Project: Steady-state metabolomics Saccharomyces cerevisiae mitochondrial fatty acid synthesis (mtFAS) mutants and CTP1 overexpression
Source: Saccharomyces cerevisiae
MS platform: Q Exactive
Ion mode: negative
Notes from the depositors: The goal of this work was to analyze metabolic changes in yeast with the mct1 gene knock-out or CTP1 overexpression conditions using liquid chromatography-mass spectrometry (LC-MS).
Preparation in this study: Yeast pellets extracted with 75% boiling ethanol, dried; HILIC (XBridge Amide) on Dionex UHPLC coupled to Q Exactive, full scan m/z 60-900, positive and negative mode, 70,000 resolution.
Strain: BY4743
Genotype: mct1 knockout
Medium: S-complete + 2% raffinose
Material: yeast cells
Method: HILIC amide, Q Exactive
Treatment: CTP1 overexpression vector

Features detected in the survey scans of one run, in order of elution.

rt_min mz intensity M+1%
1.08 98.956 5.9e6 -
1.08 78.959 4.1e6 -
1.08 115.921 3.9e6 12
1.08 98.025 3.8e6 -
1.09 260.839 1.7e7 10
1.09 261.835 1.2e7 -
1.09 257.845 7.1e6 -
1.09 180.883 5.2e6 13
1.09 83.025 4.6e6 -
1.09 283.264 3.1e6 26
1.09 96.963 1.4e7 -
1.09 232.883 4.1e6 -
1.09 194.928 6.9e6 -
1.10 136.892 1.3e7 -
1.10 128.036 5.2e6 5
1.10 135.895 4.7e6 15
1.10 138.971 3.7e6 -
1.11 156.057 1.1e7 -
1.11 135.057 5.8e6 -
1.11 81.046 5.6e6 -
1.13 147.031 6.0e6 -
1.13 107.038 4.8e6 -
1.13 117.021 4.7e6 -
1.13 141.021 4.0e6 -
1.16 117.021 3.7e6 -
1.16 216.089 8.3e6 -
1.16 138.067 5.0e6 -
1.16 158.055 3.9e6 -
1.16 131.062 3.3e6 -
1.16 164.083 3.1e6 -
1.17 155.037 1.4e7 -
1.17 184.063 1.3e7 -
1.17 143.036 8.7e6 -
1.17 182.047 8.0e6 -
1.17 120.021 7.0e6 -
1.17 141.021 6.2e6 -
1.17 159.031 6.1e6 -
1.17 223.074 5.8e6 -
1.17 200.058 5.5e6 -
1.17 170.047 5.5e6 -
1.17 195.068 5.4e6 -
1.17 226.073 4.4e6 -
1.17 144.044 4.4e6 -
1.17 266.116 4.2e6 -
1.17 199.074 4.2e6 -
1.17 264.100 4.1e6 -
1.17 241.084 3.7e6 -
1.17 132.021 3.6e6 -
1.17 208.063 3.6e6 -
1.17 249.089 3.4e6 -
1.17 118.005 3.2e6 -
1.17 212.058 3.1e6 -
1.17 144.020 3.1e6 -
1.19 123.057 1.2e7 -
1.19 82.030 8.7e6 -
1.19 252.100 8.7e6 -
1.19 182.047 8.4e6 9
1.19 147.031 8.1e6 -
1.19 223.074 7.2e6 -
1.19 117.021 5.6e6 -
1.19 264.100 5.5e6 -
1.19 141.021 5.4e6 -
1.19 187.074 4.5e6 -
1.19 108.021 4.4e6 -
1.19 121.028 3.3e6 -
1.19 197.058 3.3e6 -
1.19 147.057 3.3e6 -
1.19 146.047 3.1e6 -
1.22 264.100 5.8e6 -
1.22 102.010 3.8e6 -
1.22 105.046 1.9e7 -
1.22 89.015 1.6e7 -
1.22 155.037 1.5e7 -
1.22 92.026 1.5e7 -
1.22 156.057 1.3e7 -
1.22 136.052 1.3e7 -
1.22 182.047 1.0e7 -
1.22 158.047 9.9e6 -
1.22 107.025 8.8e6 8
1.22 147.031 8.6e6 -
1.22 115.030 8.2e6 8
1.22 82.030 7.9e6 -
1.22 170.047 7.5e6 -
1.22 159.031 7.3e6 -
1.22 141.021 7.1e6 -
1.22 117.021 7.1e6 -
1.22 104.026 5.7e6 -
1.22 110.036 5.1e6 -
1.22 130.046 4.9e6 -
1.22 131.045 4.8e6 -
1.22 172.052 4.7e6 -
1.22 132.021 4.5e6 -
1.22 144.044 4.4e6 -
1.22 108.021 4.2e6 -
1.22 144.020 4.2e6 -
1.22 170.072 3.9e6 -
1.22 79.030 3.7e6 -
1.22 117.046 3.5e6 -
1.22 197.058 3.5e6 -
1.22 121.028 3.5e6 -
1.22 176.998 3.4e6 -
1.22 118.005 3.4e6 -
1.22 146.047 3.3e6 -
1.22 250.085 3.3e6 -
1.22 129.033 3.3e6 -
1.22 167.036 3.2e6 -
1.22 140.026 3.1e6 -
1.23 132.061 4.1e6 17
1.23 196.885 5.8e6 -
1.25 156.057 1.1e7 -
1.25 108.057 6.2e6 -
1.26 259.839 1.2e7 -
1.26 136.892 8.5e6 -
1.26 179.883 5.8e6 -
1.26 135.895 3.6e6 -
1.27 155.037 1.6e7 -
1.27 237.089 1.3e7 13
1.27 252.100 9.8e6 -
1.27 182.047 9.5e6 -
1.27 223.074 8.1e6 -
1.27 141.021 7.5e6 -
1.27 264.100 6.7e6 -
1.27 106.045 5.2e6 -
1.27 249.089 5.2e6 -
1.27 243.100 4.8e6 -
1.27 241.084 4.3e6 -
1.27 253.084 4.0e6 -
1.27 229.084 4.0e6 -
1.27 276.100 3.7e6 -
1.27 305.127 3.5e6 -
1.27 282.111 3.3e6 -
1.27 102.010 3.2e6 -
1.27 240.100 3.1e6 -
1.27 238.085 3.8e6 -
1.27 235.074 3.4e6 -
1.27 145.016 3.3e6 -
1.29 124.052 1.7e7 -
1.29 96.057 9.1e6 -
1.29 82.030 6.7e6 -
1.29 81.046 5.1e6 -
1.30 276.100 3.9e6 -
1.30 290.116 3.2e6 -
1.31 225.089 1.9e7 -
1.31 210.078 1.5e7 -
1.31 155.037 1.4e7 -
1.31 237.089 1.3e7 -
1.31 169.052 1.0e7 -
1.31 187.063 1.0e7 -
1.31 212.094 9.8e6 11
1.31 202.073 7.2e6 -
1.31 227.105 6.3e6 -
1.31 107.038 6.2e6 -
1.31 264.100 6.1e6 -
1.31 228.089 6.0e6 -
1.31 224.094 5.8e6 -
1.31 181.052 5.5e6 -
1.31 222.078 5.4e6 -
1.31 197.083 5.2e6 -
1.31 130.046 4.4e6 -
1.31 238.085 4.3e6 -
1.31 187.074 4.2e6 -
1.31 201.089 3.8e6 -
1.31 230.105 3.7e6 -
1.31 235.074 3.6e6 -
1.31 213.078 3.6e6 -
1.31 191.094 3.6e6 -
1.31 208.063 3.3e6 -
1.31 148.063 3.3e6 -
1.31 279.111 3.3e6 -
1.31 263.105 3.2e6 -
1.31 250.084 3.1e6 -
1.31 196.063 1.3e7 14
1.31 146.073 1.3e7 -
1.31 161.083 8.9e6 -
1.31 223.074 8.9e6 12
1.31 158.073 6.7e6 -
1.31 119.062 5.6e6 -
1.31 108.057 5.6e6 -
1.31 188.094 5.6e6 -
1.31 278.116 4.5e6 -
1.31 203.094 3.5e6 -
1.31 253.084 3.4e6 -
1.31 226.110 3.4e6 -
1.32 213.089 1.5e7 -
1.32 175.063 1.4e7 -
1.32 183.068 1.3e7 13
1.32 173.083 1.1e7 -
1.32 189.078 9.0e6 -
1.32 199.063 4.9e6 -
1.32 249.089 4.6e6 -
1.32 195.068 4.6e6 -
1.32 226.073 3.9e6 -
1.32 291.111 3.9e6 -
1.32 229.084 3.7e6 -
1.32 305.127 3.3e6 -
1.32 129.046 3.1e6 -
1.34 82.030 5.1e6 -
1.35 253.121 3.0e6 -
1.35 121.028 4.1e6 -
1.37 120.021 1.1e7 -
1.37 147.031 8.8e6 -
1.37 170.047 8.7e6 -
1.37 141.021 7.5e6 -
1.37 159.031 7.0e6 -
1.37 117.021 6.7e6 -
1.37 82.030 6.4e6 -
1.37 188.058 6.1e6 -
1.37 144.044 4.4e6 -
1.37 118.005 4.3e6 -
1.37 144.021 4.3e6 -
1.37 171.031 3.0e6 -
1.38 259.839 9.2e6 -
1.38 196.885 3.2e6 -
1.38 162.079 4.4e6 -
1.38 135.068 4.4e6 -
1.40 201.078 6.7e6 -
1.40 266.116 4.7e6 -
1.40 146.036 1.6e7 -
1.40 184.063 1.5e7 -
1.40 182.047 9.8e6 -
1.40 143.036 9.7e6 -
1.40 211.074 9.7e6 -
1.40 252.100 9.1e6 -
1.40 158.047 8.9e6 -
1.40 147.031 8.9e6 -
1.40 214.073 8.1e6 -
1.40 159.031 7.8e6 -
1.40 141.021 7.6e6 -
1.40 174.079 7.1e6 -
1.40 239.105 7.0e6 -
1.40 170.047 6.8e6 -
1.40 200.058 6.8e6 -
1.40 199.074 6.0e6 -
1.40 117.021 5.9e6 -
1.40 158.036 5.5e6 -
1.40 190.074 5.4e6 -
1.40 251.105 5.1e6 -
1.40 238.085 5.0e6 -
1.40 144.044 4.5e6 -
1.40 241.084 4.3e6 -
1.40 249.089 4.3e6 19
1.40 164.047 4.2e6 -
1.40 204.089 4.1e6 -
1.40 255.100 4.1e6 -
1.40 212.058 4.1e6 -
1.40 144.020 4.0e6 -
1.40 278.116 3.8e6 -
1.40 229.084 3.8e6 -
1.40 208.063 3.8e6 -
1.40 250.085 3.7e6 -
1.40 150.031 3.7e6 -
1.40 235.074 3.5e6 -
1.40 146.047 3.5e6 -
1.40 167.036 3.2e6 -
1.40 140.026 3.1e6 -
1.41 108.021 5.0e6 -
1.42 134.895 9.8e6 -
1.43 141.021 5.5e6 -
1.43 81.046 3.8e6 -
1.43 91.034 3.1e6 -
1.44 475.289 8.6e6 -
1.44 106.045 7.0e6 -
1.44 106.037 5.4e6 -
1.45 163.063 1.9e7 8
1.45 225.089 1.8e7 -
1.45 122.036 1.7e7 8
1.45 213.089 1.7e7 -
1.45 146.036 1.5e7 -
1.45 155.037 1.5e7 -
1.45 89.015 1.5e7 -
1.45 184.063 1.5e7 15
1.45 210.079 1.4e7 12
1.45 156.057 1.3e7 13
1.45 237.089 1.3e7 15
1.45 183.068 1.3e7 -
1.45 196.063 1.2e7 14
1.45 175.063 1.2e7 -
1.45 169.052 1.2e7 11
1.45 93.010 1.1e7 -
1.45 173.047 1.1e7 -
1.45 252.100 1.1e7 13
1.45 187.063 1.0e7 -
1.45 211.074 9.8e6 15
1.45 212.094 9.7e6 -
1.45 182.047 9.6e6 -
1.45 158.047 9.6e6 -
1.45 143.036 9.5e6 -
1.45 149.047 9.1e6 -
1.45 119.025 9.1e6 -
1.45 223.074 8.9e6 -
1.45 161.047 8.9e6 -
1.45 160.052 8.8e6 -
1.45 202.074 8.4e6 -
1.45 120.021 8.3e6 -
1.45 147.031 8.1e6 -
1.45 214.073 7.6e6 -
1.45 170.047 7.6e6 -
1.45 141.021 7.4e6 -
1.45 177.078 7.0e6 -
1.45 159.031 6.8e6 -
1.45 239.105 6.7e6 -
1.45 228.089 6.7e6 -
1.45 264.100 6.6e6 -
1.45 216.089 6.6e6 -
1.45 199.074 6.6e6 -
1.45 82.030 6.6e6 -
1.45 238.085 6.3e6 -
1.45 188.058 6.2e6 -
1.45 181.052 6.2e6 -
1.45 85.004 6.1e6 -
1.45 158.036 6.1e6 -
1.45 117.021 5.9e6 -
1.45 201.078 5.9e6 -
1.45 130.046 5.6e6 -
1.45 108.021 5.6e6 -
1.45 227.105 5.4e6 -
1.45 200.058 5.4e6 -
1.45 190.074 5.2e6 -
1.45 195.068 5.2e6 -
1.45 104.026 5.1e6 -
1.45 251.105 5.0e6 -
1.45 249.089 4.9e6 -
1.45 199.063 4.9e6 -
1.45 160.063 4.5e6 -
1.45 241.084 4.5e6 -
1.45 208.063 4.5e6 -
1.45 226.073 4.4e6 -
1.45 222.078 4.3e6 -
1.45 266.116 4.2e6 -
1.45 235.074 4.2e6 -
1.45 201.089 4.2e6 -
1.45 144.020 4.2e6 -
1.45 253.084 4.2e6 -
1.45 243.100 4.1e6 -
1.45 132.021 4.1e6 -
1.45 144.044 4.1e6 -
1.45 212.058 4.0e6 -
1.45 148.063 4.0e6 -
1.45 146.047 4.0e6 -
1.45 276.100 3.9e6 -
1.45 150.031 3.7e6 -
1.45 203.094 3.7e6 -
1.45 118.005 3.6e6 -
1.45 229.084 3.6e6 -
1.45 291.111 3.6e6 -
1.45 305.127 3.6e6 -
1.45 240.089 3.5e6 -
1.45 191.094 3.5e6 -
1.45 250.085 3.5e6 -
1.45 135.031 3.4e6 -
1.45 197.058 3.3e6 -
1.45 129.034 3.3e6 -
1.45 102.010 3.1e6 -
1.45 176.083 3.0e6 -
1.45 185.083 1.3e7 13
1.45 200.094 1.2e7 12
1.45 187.074 6.4e6 -
1.45 172.052 6.1e6 -
1.45 224.094 5.8e6 -
1.45 278.116 5.0e6 -
1.45 255.100 4.8e6 -
1.45 230.105 4.5e6 -
1.45 240.100 3.6e6 -
1.45 257.115 3.2e6 -
1.46 471.267 1.3e7 29
1.46 337.205 1.2e7 21
1.46 321.210 9.1e6 16
1.46 323.190 6.7e6 -
1.46 381.232 6.5e6 29
1.46 351.221 4.7e6 24
1.46 367.216 3.8e6 -
1.47 143.036 1.0e7 -
1.47 117.021 7.0e6 -
1.47 144.044 4.5e6 -
1.47 118.005 4.2e6 -
1.48 354.204 7.3e6 -
1.48 365.236 4.1e6 -
1.50 349.205 1.5e7 22
1.50 441.253 1.3e7 23
1.50 340.203 1.3e7 -
1.50 450.289 3.6e6 -
1.50 425.258 3.3e6 -
1.50 341.195 3.2e6 -
1.51 259.839 6.5e6 -
1.51 365.073 6.1e6 -
1.51 275.094 5.9e6 -
1.51 289.110 4.4e6 -
1.51 323.169 3.4e6 -
1.51 279.127 3.1e6 -
1.51 377.237 3.1e6 -
1.51 258.035 3.9e6 -
1.51 654.305 3.9e6 -
1.53 155.037 1.7e7 -
1.53 182.047 1.1e7 -
1.53 143.036 1.0e7 -
1.53 120.021 9.8e6 -
1.53 147.031 9.5e6 -
1.53 158.047 9.4e6 -
1.53 252.100 8.8e6 -
1.53 223.074 8.1e6 -
